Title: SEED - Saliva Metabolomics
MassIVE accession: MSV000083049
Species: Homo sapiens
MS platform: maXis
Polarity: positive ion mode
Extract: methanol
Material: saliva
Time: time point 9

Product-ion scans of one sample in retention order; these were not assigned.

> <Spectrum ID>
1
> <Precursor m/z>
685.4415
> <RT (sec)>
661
|peak_mz|I(rel)|
|-----|-----|
|685.4414|1000|
//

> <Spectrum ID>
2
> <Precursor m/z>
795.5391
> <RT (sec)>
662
|peak_mz|I(rel)|
|-----|-----|
|309.2814|74|
|310.2847|16|
|760.5210|20|
|761.0195|11|
|761.5265|6|
|795.5402|1000|
//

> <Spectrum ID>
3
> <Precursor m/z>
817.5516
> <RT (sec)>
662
|peak_mz|I(rel)|
|-----|-----|
|265.2554|7|
|309.2818|97|
|310.2837|18|
|738.5047|38|
|739.0095|21|
|739.5051|7|
|751.5162|15|
|752.0091|15|
|760.5250|7|
|761.0160|9|
|773.5255|17|
|774.0283|15|
|782.5310|21|
|783.0359|15|
|783.5433|5|
|788.0214|5|
|817.5534|1000|
//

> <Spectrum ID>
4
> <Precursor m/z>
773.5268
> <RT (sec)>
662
|peak_mz|I(rel)|
|-----|-----|
|309.2821|77|
|310.2848|17|
|738.5027|18|
|739.0117|14|
|739.5101|7|
|773.5266|1000|
//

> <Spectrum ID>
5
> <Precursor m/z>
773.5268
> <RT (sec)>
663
|peak_mz|I(rel)|
|-----|-----|
|309.2819|68|
|310.2850|14|
|738.5041|18|
|739.0068|15|
|739.5079|5|
|773.5273|1000|
//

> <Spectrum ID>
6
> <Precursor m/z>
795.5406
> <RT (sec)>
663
|peak_mz|I(rel)|
|-----|-----|
|309.2817|85|
|310.2844|22|
|716.4914|13|
|716.9933|6|
|729.5042|6|
|738.5064|5|
|739.0068|6|
|751.5161|9|
|752.0153|7|
|760.5173|17|
|761.0229|12|
|795.5404|1000|
//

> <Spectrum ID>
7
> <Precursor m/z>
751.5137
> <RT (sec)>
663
|peak_mz|I(rel)|
|-----|-----|
|309.2811|67|
|310.2863|15|
|716.4920|21|
|716.9956|13|
|751.5134|1000|
//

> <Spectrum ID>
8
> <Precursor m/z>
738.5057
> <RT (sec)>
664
|peak_mz|I(rel)|
|-----|-----|
|265.2547|7|
|283.2655|67|
|284.2712|15|
|309.2821|115|
|310.2845|32|
|311.2843|5|
|493.2656|6|
|707.4882|29|
|707.9897|14|
|708.4927|9|
|735.0010|23|
|735.5047|15|
|736.0043|8|
|736.5029|6|
|738.5052|1000|
//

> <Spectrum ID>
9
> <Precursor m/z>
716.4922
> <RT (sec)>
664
|peak_mz|I(rel)|
|-----|-----|
|184.0719|8|
|283.2657|46|
|284.2721|11|
|309.2810|60|
|310.2835|15|
|681.4620|6|
|713.4899|9|
|713.9914|5|
|716.4929|1000|
//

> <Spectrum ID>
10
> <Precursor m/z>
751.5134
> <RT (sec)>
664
|peak_mz|I(rel)|
|-----|-----|
|309.2812|69|
|310.2844|15|
|716.4932|15|
|716.9963|9|
|751.5135|1000|
//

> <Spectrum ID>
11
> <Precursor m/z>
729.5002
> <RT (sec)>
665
|peak_mz|I(rel)|
|-----|-----|
|309.2813|63|
|310.2856|15|
|685.4399|31|
|686.4460|19|
|687.4463|6|
|694.4769|10|
|694.9770|8|
|726.0037|5|
|729.4998|1000|
//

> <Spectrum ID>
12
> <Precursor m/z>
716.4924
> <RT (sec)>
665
|peak_mz|I(rel)|
|-----|-----|
|184.0740|17|
|283.2648|47|
|284.2671|8|
|309.2818|119|
|310.2842|20|
|589.4852|14|
|681.4655|6|
|685.4733|13|
|685.9696|10|
|686.4731|8|
|713.4838|7|
|714.4965|5|
|716.4920|1000|
//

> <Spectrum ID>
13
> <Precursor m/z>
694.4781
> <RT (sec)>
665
|peak_mz|I(rel)|
|-----|-----|
|69.0703|5|
|265.2572|6|
|283.2657|33|
|309.2834|50|
|310.2831|18|
|537.3052|7|
|631.2656|6|
|663.4649|7|
|691.4789|13|
|692.4736|10|
|694.4788|1000|
//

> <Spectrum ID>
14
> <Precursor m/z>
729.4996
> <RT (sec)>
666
|peak_mz|I(rel)|
|-----|-----|
|265.2552|5|
|309.2810|73|
|310.2858|15|
|685.4424|14|
|686.4426|9|
|694.4763|10|
|694.9814|8|
|729.4993|1000|
//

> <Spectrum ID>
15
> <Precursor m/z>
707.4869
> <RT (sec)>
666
|peak_mz|I(rel)|
|-----|-----|
|309.2810|62|
|310.2850|13|
|589.4850|5|
|672.4643|6|
|707.4855|1000|
//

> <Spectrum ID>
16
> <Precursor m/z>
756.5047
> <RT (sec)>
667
|peak_mz|I(rel)|
|-----|-----|
|309.2805|101|
|310.2852|29|
|694.9788|5|
|721.4893|5|
|729.5004|113|
|730.0007|97|
|730.5019|33|
|731.0059|10|
|752.0135|9|
|752.5162|88|
|753.0172|263|
|753.5170|113|
|754.0223|39|
|754.5259|14|
|756.5045|1000|
//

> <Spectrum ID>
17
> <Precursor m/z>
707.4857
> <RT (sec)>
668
|peak_mz|I(rel)|
|-----|-----|
|309.2811|61|
|310.2838|10|
|672.4683|5|
|707.4857|1000|
//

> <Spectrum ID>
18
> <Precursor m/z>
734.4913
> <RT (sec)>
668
|peak_mz|I(rel)|
|-----|-----|
|309.2811|91|
|310.2856|25|
|615.4981|7|
|707.4852|56|
|707.9868|47|
|708.4878|22|
|729.9959|6|
|730.5018|36|
|731.0037|172|
|731.5042|77|
|732.0038|26|
|732.5068|8|
|734.4907|1000|
//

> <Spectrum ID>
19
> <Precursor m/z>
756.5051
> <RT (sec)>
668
|peak_mz|I(rel)|
|-----|-----|
|309.2809|137|
|310.2838|41|
|672.4595|22|
|685.4724|47|
|685.9706|53|
|694.4736|27|
|729.4990|393|
|730.0007|282|
|730.5040|153|
|730.9961|31|
|752.0161|35|
|752.5148|271|
|753.0164|993|
|753.5179|412|
|754.0203|116|
|754.5203|26|
|756.5045|1000|
//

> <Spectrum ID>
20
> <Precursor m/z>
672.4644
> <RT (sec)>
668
|peak_mz|I(rel)|
|-----|-----|
|80.9480|15|
|121.1070|7|
|197.0218|16|
|283.2676|32|
|284.2686|14|
|309.2823|113|
|310.2853|43|
|615.5020|38|
|616.4948|7|
|668.9493|14|
|669.4631|10|
|669.6183|8|
|672.4637|1000|
//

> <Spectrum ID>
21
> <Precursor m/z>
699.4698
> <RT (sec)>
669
|peak_mz|I(rel)|
|-----|-----|
|83.0866|15|
|87.0433|10|
|123.1178|11|
|133.0887|9|
|135.1174|14|
|149.1339|24|
|247.2416|15|
|283.2649|46|
|309.2810|309|
|310.2850|68|
|393.2137|15|
|449.2450|9|
|537.2902|16|
|615.5038|13|
|663.4601|45|
|663.9598|43|
|664.4651|15|
|664.9691|17|
|672.4644|16|
|672.9628|26|
|673.4694|16|
|695.4755|30|
|695.9818|112|
|696.4844|66|
|696.9880|10|
|697.4606|10|
|697.5439|25|
|697.9669|10|
|699.4689|1000|
//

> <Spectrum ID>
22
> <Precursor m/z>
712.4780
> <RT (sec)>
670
|peak_mz|I(rel)|
|-----|-----|
|283.2660|6|
|309.2812|70|
|310.2836|18|
|685.4704|30|
|685.9758|29|
|686.4755|11|
|708.4889|22|
|708.9907|132|
|709.4921|56|
|709.9922|17|
|712.4781|1000|
//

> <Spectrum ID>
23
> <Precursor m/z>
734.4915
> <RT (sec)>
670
|peak_mz|I(rel)|
|-----|-----|
|309.2805|129|
|310.2848|26|
|615.4985|55|
|616.5035|23|
|672.4705|12|
|672.9760|13|
|707.4861|219|
|707.9861|175|
|708.4916|95|
|708.9849|22|
|730.0057|20|
|730.5013|146|
|731.0032|604|
|731.5059|282|
|732.0092|74|
|732.5040|21|
|734.4917|1000|
//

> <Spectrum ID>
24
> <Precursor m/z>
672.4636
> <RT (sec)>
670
|peak_mz|I(rel)|
|-----|-----|
|80.9486|39|
|109.0998|13|
|135.1181|13|
|197.0228|35|
|209.0187|13|
|265.2543|14|
|283.2647|98|
|284.2668|44|
|309.2823|222|
|310.2830|33|
|311.2942|16|
|312.2990|13|
|615.4988|84|
|616.5032|18|
|641.9467|13|
|642.4487|13|
|668.9525|109|
|669.3416|15|
|669.4592|114|
|669.9538|49|
|670.3540|12|
|670.4486|20|
|672.4650|1000|
//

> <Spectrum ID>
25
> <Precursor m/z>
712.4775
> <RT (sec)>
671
|peak_mz|I(rel)|
|-----|-----|
|283.2656|6|
|309.2807|95|
|310.2821|18|
|641.5161|52|
|642.5192|18|
|650.4540|8|
|685.4725|72|
|685.9741|49|
|686.4742|24|
|686.9804|7|
|707.9921|8|
|708.4879|34|
|708.9905|221|
|709.4920|95|
|709.9895|27|
|710.4930|8|
|712.4775|1000|
//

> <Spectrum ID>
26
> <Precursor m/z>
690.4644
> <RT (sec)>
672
|peak_mz|I(rel)|
|-----|-----|
|309.2806|63|
|310.2838|10|
|663.4588|18|
|663.9632|7|
|686.4767|10|
|686.9766|59|
|687.4763|36|
|687.9780|8|
|690.4644|1000|
//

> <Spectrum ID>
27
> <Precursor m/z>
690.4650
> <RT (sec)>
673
|peak_mz|I(rel)|
|-----|-----|
|309.2800|66|
|310.2866|12|
|663.4592|16|
|663.9611|11|
|686.4737|12|
|686.9769|84|
|687.4771|29|
|687.9813|9|
|690.4636|1000|
//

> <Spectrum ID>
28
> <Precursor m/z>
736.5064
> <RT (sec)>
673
|peak_mz|I(rel)|
|-----|-----|
|309.2797|109|
|310.2856|32|
|393.2183|7|
|615.4985|7|
|616.5022|6|
|641.4459|7|
|642.4503|8|
|663.9672|7|
|668.4545|13|
|679.4673|5|
|701.4820|6|
|707.4869|118|
|707.9861|86|
|708.4871|30|
|708.9874|11|
|733.1333|5|
|734.0336|6|
|734.4895|199|
|734.9919|176|
|736.5056|1000|
//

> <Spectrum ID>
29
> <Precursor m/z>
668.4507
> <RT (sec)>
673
|peak_mz|I(rel)|
|-----|-----|
|283.2641|9|
|309.2793|44|
|310.2845|9|
|311.2975|6|
|641.4445|8|
|641.9479|8|
|664.4626|6|
|664.9626|35|
|665.4651|18|
|666.4596|8|
|668.4510|1000|
//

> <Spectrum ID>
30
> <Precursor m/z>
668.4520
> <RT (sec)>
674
|peak_mz|I(rel)|
|-----|-----|
|283.2659|9|
|309.2813|39|
|310.2841|11|
|311.2951|6|
|641.4471|6|
|664.4615|6|
|664.9633|24|
|665.4612|17|
|666.4651|5|
|668.4512|1000|
//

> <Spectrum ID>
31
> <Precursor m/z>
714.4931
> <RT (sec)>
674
|peak_mz|I(rel)|
|-----|-----|
|309.2813|92|
|310.2821|21|
|311.2917|7|
|679.4713|7|
|685.4725|31|
|685.9723|26|
|686.4769|9|
|711.5814|6|
|712.4775|127|
|712.5755|5|
|712.9798|99|
|714.4940|1000|
//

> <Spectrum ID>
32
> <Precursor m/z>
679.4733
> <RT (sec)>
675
|peak_mz|I(rel)|
|-----|-----|
|135.1207|9|
|265.2508|10|
|283.2643|65|
|284.2711|16|
|309.2812|172|
|310.2833|59|
|311.2925|14|
|538.8408|8|
|615.4980|45|
|616.5142|17|
|641.9385|9|
|642.4517|11|
|646.4309|16|
|646.9424|14|
|650.9421|11|
|675.3265|8|
|676.4620|67|
|676.9655|64|
|677.3727|8|
|677.4583|130|
|677.9562|68|
|679.4727|1000|
//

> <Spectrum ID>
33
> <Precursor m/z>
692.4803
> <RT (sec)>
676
|peak_mz|I(rel)|
|-----|-----|
|309.2806|82|
|310.2865|20|
|663.4586|11|
|663.9600|7|
|690.4637|78|
|690.9669|68|
|692.4803|1000|
//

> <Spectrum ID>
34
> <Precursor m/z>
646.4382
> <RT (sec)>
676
|peak_mz|I(rel)|
|-----|-----|
|124.0907|5|
|195.0988|7|
|237.1096|5|
|264.2692|13|
|283.2657|11|
|309.2801|26|
|577.4808|11|
|642.9564|22|
|643.5322|6|
|644.4599|6|
|646.4380|1000|
//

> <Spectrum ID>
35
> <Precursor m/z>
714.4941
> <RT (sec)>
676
|peak_mz|I(rel)|
|-----|-----|
|309.2800|101|
|310.2847|38|
|311.2961|14|
|643.5203|16|
|646.9350|14|
|650.5830|11|
|679.4800|14|
|685.4705|122|
|685.9711|96|
|686.4771|36|
|711.4473|10|
|711.5798|36|
|712.4766|199|
|712.6086|11|
|712.7567|11|
|712.9795|170|
|714.4923|1000|
//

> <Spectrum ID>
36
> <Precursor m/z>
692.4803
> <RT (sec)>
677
|peak_mz|I(rel)|
|-----|-----|
|309.2809|79|
|310.2834|15|
|663.4600|9|
|663.9594|8|
|690.4650|120|
|690.9643|86|
|692.4799|1000|
//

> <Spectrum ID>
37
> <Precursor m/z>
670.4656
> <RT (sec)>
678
|peak_mz|I(rel)|
|-----|-----|
|309.2811|55|
|310.2852|14|
|668.4512|62|
|668.9534|47|
|670.4665|1000|
//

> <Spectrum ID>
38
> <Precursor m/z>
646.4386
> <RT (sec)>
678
|peak_mz|I(rel)|
|-----|-----|
|264.2670|51|
|309.2820|30|
|310.2819|31|
|577.4944|49|
|642.9472|185|
|643.4460|95|
|643.9420|35|
|646.4370|1000|
//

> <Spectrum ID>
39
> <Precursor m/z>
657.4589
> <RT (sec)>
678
|peak_mz|I(rel)|
|-----|-----|
|283.2656|57|
|309.2818|350|
|310.2831|88|
|311.2948|45|
|624.9294|43|
|654.4517|72|
|654.9539|84|
|655.4450|84|
|655.9421|62|
|657.4591|1000|
//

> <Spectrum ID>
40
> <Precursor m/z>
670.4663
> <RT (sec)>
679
|peak_mz|I(rel)|
|-----|-----|
|309.2818|68|
|310.2834|12|
|667.5525|8|
|668.4506|63|
|668.9524|46|
|670.4667|1000|
//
